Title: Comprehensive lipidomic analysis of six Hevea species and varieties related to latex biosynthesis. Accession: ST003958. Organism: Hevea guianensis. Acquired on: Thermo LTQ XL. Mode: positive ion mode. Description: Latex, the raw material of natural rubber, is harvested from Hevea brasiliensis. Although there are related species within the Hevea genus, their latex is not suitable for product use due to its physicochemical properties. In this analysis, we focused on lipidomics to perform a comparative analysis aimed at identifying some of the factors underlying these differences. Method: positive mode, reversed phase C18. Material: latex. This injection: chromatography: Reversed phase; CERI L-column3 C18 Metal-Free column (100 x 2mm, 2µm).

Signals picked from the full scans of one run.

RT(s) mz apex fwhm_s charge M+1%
1771 1545.4 7.9e3 16 - -
1775 807.2 2.3e4 89 - -
1775 1581.5 1.5e4 36 - -
1775 1581.0 1.1e4 12 - -
1775 1101.0 8.6e3 32 - -
1775 1075.0 7.8e3 24 - -
1775 249.1 7.5e3 65 - -
1779 1003.3 3.3e4 113 1 64
1779 1259.6 1.1e4 138 - -
1779 928.2 1.0e4 234 - -
1787 1499.3 1.6e4 20 1 121
1795 883.2 2.8e4 16 - -
1795 1079.3 1.9e4 238 - -
1795 927.2 1.5e4 238 - -
1799 1249.2 9.5e3 28 1 71
1803 762.3 1.3e4 254 - -
1808 1569.4 8.0e3 16 - -
1812 1580.5 7.9e3 20 - -
1816 1260.6 7.6e3 48 - -
1820 1258.6 1.7e4 218 - -
1820 331.2 7.7e3 292 - -
1824 883.3 2.5e4 44 - -
1824 1010.5 2.4e4 213 - -
1824 699.6 1.9e4 20 - -
1824 497.2 1.4e4 288 - -
1824 745.3 1.3e4 202 1 42
1824 349.2 8.9e3 179 - -
1828 209.1 7.1e3 61 - -
1840 697.2 1.1e4 21 - -
1840 1258.6 1.0e4 40 - -
1851 705.6 8.7e3 37 1 49
1861 519.2 1.0e4 46 - -
1861 663.5 9.2e3 15 - -
1895 468.8 7.3e4 6 1 10
1895 408.8 3.5e4 6 - -
1895 513.8 2.6e4 6 - -
1895 404.8 2.1e4 6 - -
1895 481.9 1.5e4 7 - -
1895 573.9 1.5e4 14 - -
1895 466.8 1.5e4 7 - -
1895 363.8 1.3e4 13 - -
1895 359.8 1.0e4 7 - -
1895 527.9 9.2e3 14 - -
1895 449.8 8.9e3 14 - -
1895 494.8 8.0e3 10 - -
1895 330.8 7.5e3 12 - -
1895 423.8 7.1e3 9 - -
1934 355.1 7.7e3 117 - -
1997 355.1 7.2e3 61 - -
